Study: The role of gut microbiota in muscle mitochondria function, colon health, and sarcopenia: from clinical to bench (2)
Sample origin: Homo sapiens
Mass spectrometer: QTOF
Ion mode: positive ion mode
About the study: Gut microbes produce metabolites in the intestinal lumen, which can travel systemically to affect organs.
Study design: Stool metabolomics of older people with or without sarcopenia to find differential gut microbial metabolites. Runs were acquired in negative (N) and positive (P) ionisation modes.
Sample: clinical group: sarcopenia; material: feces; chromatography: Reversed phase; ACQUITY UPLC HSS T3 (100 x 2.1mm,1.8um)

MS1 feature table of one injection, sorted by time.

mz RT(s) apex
550.211 190 4.3e2
191.107 190 3.8e2
177.947 190 3.4e2
325.125 190 1.6e3
227.127 190 7.5e2
309.141 190 6.5e2
335.073 190 5.9e2
253.142 190 4.2e2
87.044 190 4.1e2
123.081 190 2.8e2
252.123 191 1.2e3
228.123 191 7.3e2
227.070 191 6.4e2
215.126 191 4.5e2
84.081 191 4.3e2
354.146 191 4.0e2
285.072 191 3.4e2
263.139 191 3.1e2
245.186 191 1.6e3
267.170 191 1.4e3
323.109 191 7.9e2
274.104 191 5.2e2
245.080 191 5.0e2
334.139 191 4.7e2
248.164 191 4.5e2
137.097 191 3.9e2
207.065 191 3.7e2
136.922 191 2.9e2
184.170 192 1.1e3
227.175 192 8.7e2
307.238 192 7.8e2
109.064 192 6.1e2
339.191 192 6.7e2
282.170 192 6.5e2
351.105 192 6.5e2
269.138 192 6.0e2
181.086 192 2.4e2
243.113 193 1.4e3
321.217 193 1.2e3
169.078 193 7.3e2
289.118 193 7.0e2
350.243 193 5.4e2
446.259 194 5.8e2
451.215 194 4.4e2
179.107 194 2.9e2
453.209 194 1.2e3
415.253 194 8.9e2
512.318 194 6.8e2
180.100 194 6.3e2
307.116 194 3.3e2
321.094 195 9.7e2
128.107 195 5.7e2
173.165 195 5.5e2
335.111 195 4.2e2
345.214 195 3.7e2
111.080 195 2.5e2
256.166 195 4.5e2
280.191 195 4.1e2
205.050 195 4.1e2
310.202 195 3.6e2
353.120 195 3.2e2
407.199 195 3.1e2
235.060 196 7.1e2
297.191 196 6.2e2
192.065 196 5.7e2
277.191 196 4.4e2
309.131 196 4.1e2
127.075 196 3.8e2
149.096 196 3.6e2
107.086 196 3.0e2
225.111 196 1.0e3
258.206 196 1.0e3
209.117 196 9.3e2
333.217 196 8.9e2
301.223 196 6.6e2
165.091 196 5.6e2
359.227 196 3.7e2
125.026 196 3.4e2
114.092 196 3.0e2
245.095 197 1.3e3
211.133 197 6.6e2
469.300 197 5.0e2
395.131 197 4.9e2
287.146 197 4.6e2
373.245 197 4.0e2
295.160 197 3.9e2
239.127 197 3.9e2
282.191 197 1.7e3
349.088 197 7.8e2
303.120 197 5.5e2
327.202 197 4.9e2
332.218 197 4.4e2
383.205 198 4.4e2
119.050 200 1.1e3
521.255 200 3.5e2
224.092 201 5.3e2
110.097 201 3.8e2
138.092 201 6.9e2
188.128 202 1.7e3
156.101 202 1.4e3
210.110 202 8.1e2
250.180 202 6.6e2
164.071 202 5.9e2
246.074 202 4.9e2
265.154 202 1.5e3
318.154 202 8.0e2
229.227 202 7.4e2
279.170 202 6.5e2
247.058 203 1.6e3
346.212 203 7.5e2
321.217 203 6.7e2
347.124 203 5.9e2
393.115 203 1.1e3
497.235 203 8.0e2
194.154 203 6.8e2
555.167 203 4.0e2
180.102 203 3.6e2
91.055 204 6.0e2
407.301 204 3.9e2
258.206 204 3.5e2
281.097 204 3.0e2
189.054 205 7.1e2
186.112 205 6.6e2
368.243 205 6.6e2
171.092 205 4.1e2
115.075 205 3.9e2
429.115 205 3.9e2
177.947 205 3.1e2
125.025 205 2.9e2
391.099 205 1.2e3
152.070 205 5.5e2
213.043 205 3.6e2
374.227 205 3.3e2
385.211 205 3.1e2
363.173 206 4.5e2
297.076 206 8.8e2
315.086 206 7.3e2
333.133 207 4.6e2
205.170 207 4.4e2
104.993 207 2.4e2
254.136 207 1.0e3
232.154 207 9.6e2
337.211 207 6.2e2
184.096 207 6.1e2
214.144 207 6.0e2
311.232 207 4.2e2
338.208 207 3.6e2
159.992 207 2.5e2
560.326 208 9.0e2
179.070 208 6.2e2
427.233 208 3.9e2
565.281 208 5.6e2
249.073 209 1.5e3
101.024 209 6.4e2
107.050 209 3.4e2
213.112 209 2.7e2
169.079 209 2.5e2
165.091 209 6.7e2
442.171 209 3.7e2
463.099 210 2.7e2
265.147 210 2.6e2
261.158 210 5.3e2
393.115 211 1.3e3
95.049 211 8.6e2
186.113 211 6.8e2
541.261 211 5.6e2
388.159 211 4.9e2
283.115 211 4.2e2
207.065 211 3.2e2
77.039 211 2.7e2
181.122 211 1.0e3
245.186 211 8.7e2
350.243 211 8.2e2
163.112 211 8.1e2
373.088 211 7.8e2
287.233 211 6.2e2
210.113 211 5.3e2
368.134 211 4.2e2
187.179 211 3.3e2
139.074 211 2.7e2
192.065 212 1.7e3
214.047 212 1.7e3
227.127 212 1.6e3
191.107 212 1.4e3
230.012 212 9.5e2
174.055 212 8.3e2
313.248 212 7.6e2
128.050 212 6.2e2
283.093 212 5.1e2
245.138 212 3.9e2
94.041 212 3.8e2
481.166 212 3.6e2
344.253 212 6.4e2
91.055 212 4.7e2
309.130 212 4.6e2
366.232 212 2.9e2
407.130 213 1.6e3
251.126 213 1.5e3
404.181 213 8.1e2
107.086 213 5.1e2
